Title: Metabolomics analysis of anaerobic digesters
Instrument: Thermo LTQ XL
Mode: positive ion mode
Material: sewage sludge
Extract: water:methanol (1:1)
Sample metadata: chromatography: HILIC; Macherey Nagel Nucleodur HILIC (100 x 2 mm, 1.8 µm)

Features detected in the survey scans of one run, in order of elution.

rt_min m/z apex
16.70 391.225 9.9e3
16.71 200.026 3.7e4
16.71 200.019 3.7e4
16.71 112.895 2.5e4
16.71 256.939 1.2e4
16.71 480.281 9.8e3
16.71 277.104 8.0e3
16.73 158.996 3.5e5
16.73 165.109 1.6e5
16.73 192.141 4.4e4
16.73 98.975 2.8e4
16.74 65.019 9.3e3
16.76 164.104 2.0e4
16.76 146.094 1.3e4
16.76 261.047 1.0e4
16.77 98.975 2.1e4
16.77 524.305 1.1e4
16.77 568.331 8.9e3
16.78 183.061 1.3e4
16.78 124.095 1.0e4
16.78 177.007 9.8e3
16.78 223.006 8.3e3
16.80 74.096 1.2e5
16.80 243.287 1.1e4
16.80 165.050 1.0e4
16.81 256.952 1.5e4
16.81 344.167 1.3e4
16.81 455.348 1.2e4
16.81 181.979 8.8e3
16.83 200.018 2.1e4
16.83 208.990 1.0e4
16.86 90.525 1.2e4
16.86 241.528 8.7e3
16.86 207.159 8.2e3
16.87 196.952 2.7e5
16.87 463.302 2.1e4
16.87 164.120 1.1e4
16.87 232.929 1.0e4
16.87 114.091 1.0e4
16.89 165.109 1.3e5
16.89 200.042 1.4e4
16.89 204.141 1.0e4
16.89 81.520 1.0e4
16.90 256.945 9.5e3
16.92 146.980 2.2e4
16.92 206.992 1.3e4
16.92 551.354 8.8e3
16.92 330.897 8.6e3
16.93 200.019 2.6e4
16.93 193.143 9.7e3
16.93 302.305 8.8e3
16.95 98.975 3.3e4
16.95 151.096 1.7e4
16.95 104.107 1.3e4
16.95 146.099 1.1e4
16.95 503.377 1.0e4
16.96 326.066 1.3e4
16.96 155.154 1.2e4
16.96 288.117 1.1e4
16.98 146.094 1.2e4
16.99 370.295 1.8e4
17.01 165.109 1.3e5
17.01 287.117 7.9e4
17.01 242.087 1.2e4
17.01 268.102 1.0e4
17.01 83.060 1.0e4
17.01 240.015 1.0e4
17.01 200.013 1.0e4
17.01 157.999 1.0e4
17.01 358.368 9.7e3
17.01 139.989 8.8e3
17.02 213.934 2.1e4
17.05 105.042 1.8e4
17.05 256.954 1.1e4
17.05 109.076 9.2e3
17.08 200.027 3.5e4
17.08 200.028 2.3e4
17.10 158.003 1.1e4
17.10 150.094 9.7e3
17.10 143.994 8.9e3
17.10 98.000 8.7e3
17.11 183.047 8.4e3
17.14 178.125 1.8e4
17.14 61.047 1.6e4
17.14 114.892 1.3e4
17.14 158.981 1.0e4
17.14 197.955 8.7e3
17.17 124.095 1.7e4
17.19 180.978 7.0e4
17.19 164.106 3.7e4
17.20 118.086 4.0e4
17.20 325.072 1.2e4
17.22 277.104 8.1e3
17.23 261.131 1.0e4
17.23 207.159 9.4e3
17.25 164.117 2.1e4
17.25 298.994 1.1e4
17.26 158.012 1.4e5
17.26 279.159 2.3e4
17.26 166.113 1.2e4
17.26 330.336 1.0e4
17.27 77.071 2.6e4
17.27 158.986 2.1e4
17.27 256.947 1.6e4
17.27 124.087 1.0e4
17.27 200.013 1.0e4
17.27 164.140 9.6e3
17.27 146.099 9.1e3
17.29 87.091 3.3e4
17.29 455.347 1.6e4
17.29 262.981 1.1e4
17.29 208.990 8.1e3
17.30 200.018 1.6e4
17.30 158.984 1.5e4
17.30 306.263 1.1e4
17.30 164.121 1.0e4
17.30 273.167 9.1e3
17.30 159.999 8.8e3
17.32 325.073 1.9e4
17.32 326.067 1.0e4
17.32 131.118 8.4e3
17.32 223.010 8.0e3
17.33 204.995 2.5e4
17.33 458.347 2.1e4
17.33 551.354 1.1e4
17.33 242.087 1.0e4
17.33 356.352 8.1e3
17.35 267.172 8.3e3
17.39 326.068 9.2e3
17.41 118.086 2.9e4
17.41 200.019 2.3e4
17.41 207.159 9.1e3
17.41 158.982 8.8e3
17.41 199.180 8.6e3
17.41 268.102 8.0e3
17.42 163.968 2.5e4
17.42 139.988 1.2e4
17.42 365.157 8.6e3
17.45 158.996 2.5e5
17.45 87.091 2.6e4
17.45 98.975 2.4e4
17.45 166.114 1.2e4
17.45 114.091 1.2e4
17.45 286.106 9.3e3
17.47 130.159 7.8e4
17.47 112.895 2.4e4
17.47 104.992 1.9e4
17.47 105.042 1.8e4
17.47 104.107 1.5e4
17.47 146.099 8.3e3
17.48 218.996 2.3e4
17.48 167.963 9.8e3
17.48 139.990 9.3e3
17.50 165.109 1.8e5
17.50 117.113 1.8e4
17.50 165.965 1.8e4
17.50 218.997 1.3e4
17.50 204.141 1.3e4
17.50 158.000 9.3e3
17.51 81.988 4.7e4
17.54 200.015 8.8e3
17.56 144.982 4.2e4
17.56 146.094 2.4e4
17.56 268.097 1.9e4
17.56 98.975 1.5e4
17.57 218.974 1.1e4
17.57 202.019 9.5e3
17.57 256.948 9.2e3
17.62 298.994 1.4e4
17.62 59.073 9.5e3
17.62 59.047 9.5e3
17.63 165.109 1.7e5
17.63 192.141 4.8e4
17.63 164.099 1.2e4
17.63 568.332 1.2e4
17.63 406.202 1.1e4
17.63 114.893 1.0e4
17.63 474.974 1.0e4
17.65 77.071 2.0e4
17.65 306.264 1.0e4
17.65 197.955 8.2e3
17.66 158.986 1.3e4
17.66 150.094 9.7e3
17.69 166.113 1.2e4
17.69 391.284 1.2e4
17.69 109.076 9.4e3
17.69 194.614 9.3e3
17.71 268.103 1.1e4
17.71 256.952 9.0e3
17.71 358.368 8.7e3
17.72 112.895 2.6e4
17.75 87.091 2.5e4
17.75 344.167 1.2e4
17.75 243.287 1.0e4
17.75 193.143 8.3e3
17.76 105.042 1.9e4
17.76 200.018 1.9e4
17.76 286.121 1.2e4
17.76 325.072 1.2e4
17.76 302.305 9.2e3
